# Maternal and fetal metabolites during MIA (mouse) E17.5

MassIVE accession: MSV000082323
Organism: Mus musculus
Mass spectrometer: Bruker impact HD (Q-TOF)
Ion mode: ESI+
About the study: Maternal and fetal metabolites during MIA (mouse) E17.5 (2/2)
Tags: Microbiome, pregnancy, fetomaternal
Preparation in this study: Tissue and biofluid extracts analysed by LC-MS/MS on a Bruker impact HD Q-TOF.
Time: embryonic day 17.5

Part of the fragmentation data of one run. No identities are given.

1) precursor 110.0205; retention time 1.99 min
strong (>30%): 78.000 87.005 96.011
medium (5-30%): 86.005 90.012 95.012 98.014 99.015 105.018 110.019
weak (<5%): 99.948

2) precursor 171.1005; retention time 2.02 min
strong (>30%): 171.099
medium (5-30%): 119.005 121.007 129.954 130.996 131.971 147.991 148.036 149.004 149.943 151.999 160.990 165.006 167.013 168.996

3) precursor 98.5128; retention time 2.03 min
strong (>30%): 87.005 96.010
medium (5-30%): 82.992 88.953
weak (<5%): 87.116

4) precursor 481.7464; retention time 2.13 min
strong (>30%): 86.098 120.079 183.117 197.992 247.130 276.169 359.717 370.836 412.970 415.225 418.972 481.753
medium (5-30%): 101.044 130.062 181.011 186.097 207.066 227.067 248.852 270.835 279.166 286.059 332.079 351.900 409.235 465.111 475.204 480.136

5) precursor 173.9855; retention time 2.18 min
strong (>30%): 149.944 173.987
medium (5-30%): 113.936 122.019 128.983 131.049 131.924 131.951 132.007 132.933 139.112 141.070 142.983 148.027 151.936 155.978 158.092 159.050 167.952 168.986
weak (<5%): 97.989

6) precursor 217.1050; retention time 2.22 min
strong (>30%): 217.105
medium (5-30%): 101.060 116.986 129.066 133.925 133.973 135.024 137.021 142.075 142.963 142.983 150.968 155.972 156.025 173.024 173.983 177.019 181.127 191.038 191.974 192.075 192.986 195.010 199.035 210.997

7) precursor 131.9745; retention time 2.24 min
strong (>30%): 86.096
medium (5-30%): 90.903 113.988 131.975

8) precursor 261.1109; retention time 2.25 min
strong (>30%): 261.111
medium (5-30%): 195.020 219.107 241.003
weak (<5%): 116.986 118.063 132.965 143.081 159.970 161.024 201.857 219.011 221.035 224.983 226.015 226.927 237.942 259.094

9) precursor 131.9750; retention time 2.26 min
strong (>30%): 86.098 87.042 91.052 120.024 131.973
medium (5-30%): 77.041 80.022 97.010 113.964 114.093 115.058 121.964

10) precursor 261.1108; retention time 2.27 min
strong (>30%): 261.110
medium (5-30%): 140.005 148.990 174.068 195.018 198.913 233.024
weak (<5%): 100.985 133.099 177.011 194.984 201.052 237.938

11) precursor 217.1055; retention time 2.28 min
strong (>30%): 217.105
medium (5-30%): 113.060 128.989 142.955 147.981 148.951 150.978 155.976 156.956 156.981 165.009 173.988 174.975 182.033 192.964 193.004 210.988 215.057
weak (<5%): 98.975 132.960 149.984 169.993 191.969

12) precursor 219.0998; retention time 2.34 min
strong (>30%): 219.102
medium (5-30%): 124.049 131.082 159.004 159.081 164.982 177.009 177.087 177.981 183.010 185.005 195.017 195.972 197.012 203.176 204.046 212.986
weak (<5%): 107.011

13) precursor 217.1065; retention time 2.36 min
strong (>30%): 217.105
medium (5-30%): 81.034 89.081 95.087 110.976 131.088 132.959 149.013 150.969 155.970 157.984 173.980 176.138 189.085 191.996 192.990 194.976 195.017 202.128 205.007 206.072 210.985
weak (<5%): 131.001 151.985

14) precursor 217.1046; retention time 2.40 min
strong (>30%): 132.958 217.104
medium (5-30%): 91.055 98.976 129.976 133.977 145.110 146.997 158.939 161.098 173.990 174.969 175.940 176.023 183.140 191.033 192.975 193.039 194.052 195.021 211.040
weak (<5%): 190.985

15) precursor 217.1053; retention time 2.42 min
strong (>30%): 217.107
medium (5-30%): 83.087 100.990 101.023 105.037 130.022 132.973 133.929 140.084 150.981 171.079 173.986 174.980 185.035 198.185
weak (<5%): 127.072 204.085

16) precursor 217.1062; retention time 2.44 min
strong (>30%): 217.106
medium (5-30%): 91.052 92.054 92.901 105.031 105.073 111.068 114.125 142.075 151.937 162.036 173.985 174.986 193.932 198.163 199.096
weak (<5%): 174.951

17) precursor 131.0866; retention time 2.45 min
strong (>30%): 131.088
medium (5-30%): 86.098 88.953 115.059 116.060 119.950 128.060

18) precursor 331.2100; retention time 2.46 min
strong (>30%): 331.212
medium (5-30%): 87.027 117.071 119.117 123.121 165.077 194.902 206.997 210.185 217.072 220.087 236.888 246.052 258.978 262.131 262.986 264.188 264.939 285.199 286.170 287.202 291.007 310.995 314.139 314.167 315.180 329.192
weak (<5%): 191.141

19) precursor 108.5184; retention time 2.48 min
strong (>30%): 87.006 88.007 95.010 96.010
medium (5-30%): 90.906

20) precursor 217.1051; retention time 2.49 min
strong (>30%): 217.105
medium (5-30%): 116.972 126.035 130.075 133.101 133.932 143.089 150.967 152.993 171.079 173.987 174.974 176.148 199.144
weak (<5%): 170.982 192.968 211.065

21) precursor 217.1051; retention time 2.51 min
strong (>30%): 217.105
medium (5-30%): 101.057 114.052 132.956 133.931 143.094 145.100 150.002 150.956 150.969 161.131 168.979 173.986 175.118 176.977 177.038 177.981 192.957 198.074 199.155 201.146
weak (<5%): 174.927

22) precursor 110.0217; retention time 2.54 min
strong (>30%): 87.005 96.010 98.016
medium (5-30%): 77.999 99.013

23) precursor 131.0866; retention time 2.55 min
strong (>30%): 131.088
medium (5-30%): 90.947 97.011 129.062

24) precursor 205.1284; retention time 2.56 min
strong (>30%): 205.128
medium (5-30%): 89.042 135.119 145.101 163.114 164.969 169.069 176.023 196.115
weak (<5%): 145.012 181.988

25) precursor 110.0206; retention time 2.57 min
strong (>30%): 87.003 96.011
medium (5-30%): 86.006 89.000 98.015 99.016 99.881 99.943

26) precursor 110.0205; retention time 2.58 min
strong (>30%): 87.005 96.011 99.014
medium (5-30%): 76.998 77.999 95.010 97.015 98.016 105.014 107.018

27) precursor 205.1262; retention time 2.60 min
strong (>30%): 205.126
medium (5-30%): 114.056 127.094 146.054 158.975 163.115 182.046 187.113 188.112 193.017
weak (<5%): 103.018 128.001 131.008 131.960 177.052 181.930 189.093

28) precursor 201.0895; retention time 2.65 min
strong (>30%): 201.091
medium (5-30%): 115.981 120.058 128.944 131.005 133.988 134.998 149.082 155.976 159.944 159.975 177.003 177.960 177.982 178.971 182.952 186.027 195.966
weak (<5%): 166.987 199.250

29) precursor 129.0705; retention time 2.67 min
strong (>30%): 129.071
medium (5-30%): 117.957

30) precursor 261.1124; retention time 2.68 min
strong (>30%): 261.109
medium (5-30%): 95.086 138.040 168.967 169.087 190.988 192.949 219.058 251.904
weak (<5%): 241.180

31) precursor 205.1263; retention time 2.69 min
strong (>30%): 205.126
medium (5-30%): 77.009 99.066 115.059 116.029 117.063 143.091 148.979 159.971 163.116 166.946 167.008 181.124 183.079 187.114

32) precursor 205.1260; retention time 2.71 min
strong (>30%): 205.127
medium (5-30%): 93.036 94.945 121.035 126.049 129.071 143.094 163.115 173.095 174.982 177.972 180.987 187.120 188.119
weak (<5%): 145.103 171.036

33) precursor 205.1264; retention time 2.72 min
strong (>30%): 205.126
medium (5-30%): 117.075 121.967 145.097 159.066 163.115 168.952 179.104 181.993 187.111 188.074 188.119
weak (<5%): 161.996 183.026 193.033 202.087

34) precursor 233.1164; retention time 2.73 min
strong (>30%): 233.114
medium (5-30%): 113.966 117.069 123.097 125.064 129.075 132.104 150.994 159.116 166.951 178.948 193.995 209.933 218.105 219.094

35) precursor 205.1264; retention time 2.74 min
strong (>30%): 205.127
medium (5-30%): 103.022 127.099 145.104 153.020 155.033 155.058 163.114 178.976 181.991 187.113 188.105 190.095 202.094 203.107
weak (<5%): 143.090 181.133 193.003

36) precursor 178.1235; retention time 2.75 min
strong (>30%): 178.125
medium (5-30%): 94.888 96.056 105.067 115.972 119.048 128.063 131.972 135.926 137.925 139.986 144.053 145.101 150.981 164.035 170.015 174.979
weak (<5%): 143.086

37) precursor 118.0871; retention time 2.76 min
strong (>30%): 118.088
medium (5-30%): 85.009 98.976 107.038 115.056

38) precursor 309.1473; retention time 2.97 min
strong (>30%): 309.149
medium (5-30%): 133.084 141.071 171.031 173.084 182.153 195.126 204.954 205.002 209.187 210.148 235.762 236.862 238.014 244.927 262.884 263.137 274.094 285.062 291.849 292.110 292.210

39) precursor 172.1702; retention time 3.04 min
strong (>30%): 172.172
medium (5-30%): 102.948 108.914 109.108 111.083 115.099 116.974 131.929 149.947 153.936 160.053 167.954
weak (<5%): 103.942 108.986 150.971

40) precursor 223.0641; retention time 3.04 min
strong (>30%): 207.032 209.014 223.065
medium (5-30%): 91.054 107.085 141.864 159.947 163.040 182.942 190.912 191.004 192.944 194.988 197.014 202.104 205.198 208.033 210.013 219.037 220.958
weak (<5%): 141.957 158.012

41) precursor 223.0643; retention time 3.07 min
strong (>30%): 223.064
medium (5-30%): 96.939 107.085 115.998 117.070 135.046 135.122 139.019 141.940 149.024 178.125 179.972 181.120 182.983 183.945 185.056 190.958 191.002 191.065 205.191 207.032 207.090 208.036 209.012 210.064 217.098 221.183
weak (<5%): 109.069

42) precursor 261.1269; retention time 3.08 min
strong (>30%): 261.131
medium (5-30%): 82.946 83.047 93.074 109.103 117.071 119.048 135.004 151.113 160.998 161.040 161.999 169.090 175.047 175.915 186.986 188.051 198.115 203.074 207.127 209.871 215.050 217.094 221.118 237.078 245.116

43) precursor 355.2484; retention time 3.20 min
strong (>30%): 355.250
medium (5-30%): 117.071 120.002 171.045 229.912 243.089 249.083 272.876 272.977 273.214 312.190 319.151 332.037 335.388 353.175
weak (<5%): 353.220

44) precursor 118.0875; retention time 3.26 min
strong (>30%): 118.087
medium (5-30%): 107.027
weak (<5%): 115.959

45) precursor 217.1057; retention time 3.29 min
strong (>30%): 217.103
medium (5-30%): 135.928 143.084 151.944 155.993 159.007 173.984 177.014 192.993 194.993 214.998
weak (<5%): 80.950 134.949 163.030 179.020 179.050

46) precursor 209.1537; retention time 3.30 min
strong (>30%): 209.154
medium (5-30%): 128.062 129.059 139.878 141.990 149.008 149.136 150.071 152.973 165.099 166.960 167.020 167.966 184.992 191.165 193.129 203.001

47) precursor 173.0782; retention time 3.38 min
strong (>30%): 173.078
medium (5-30%): 83.086 108.911 125.965 126.928 131.917 131.936 132.955 149.943 149.963 150.939 150.969 157.976 167.951
weak (<5%): 127.905

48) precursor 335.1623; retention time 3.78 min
strong (>30%): 335.161
medium (5-30%): 97.027 143.083 149.095 165.057 231.052 254.890 264.869 278.918 296.152 324.003 324.873 329.923
weak (<5%): 186.903 192.959 234.919 275.013 294.863 300.991 303.078 330.825

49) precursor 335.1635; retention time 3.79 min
strong (>30%): 335.160
medium (5-30%): 115.041 153.088 169.014 189.087 216.104 217.921 227.202 228.004 240.963 241.977 242.852 245.131 248.021 266.946 277.999 284.963 302.218 313.740 331.867 333.097
weak (<5%): 195.119 256.241 304.868 308.888 329.906

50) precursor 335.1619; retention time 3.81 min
strong (>30%): 335.166
medium (5-30%): 175.113 197.008 233.102 248.878 248.997 252.997 263.029 264.884 278.838 293.935 298.793 305.032 308.842 312.917 320.255 328.910 333.101 333.305

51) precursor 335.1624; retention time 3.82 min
strong (>30%): 335.160
medium (5-30%): 123.042 188.001 189.010 214.870 231.055 231.903 241.284 242.280 250.894 262.936 275.937 275.987 289.994 290.919 292.926 296.032 317.176 325.091 325.966 329.196 333.138
weak (<5%): 333.197
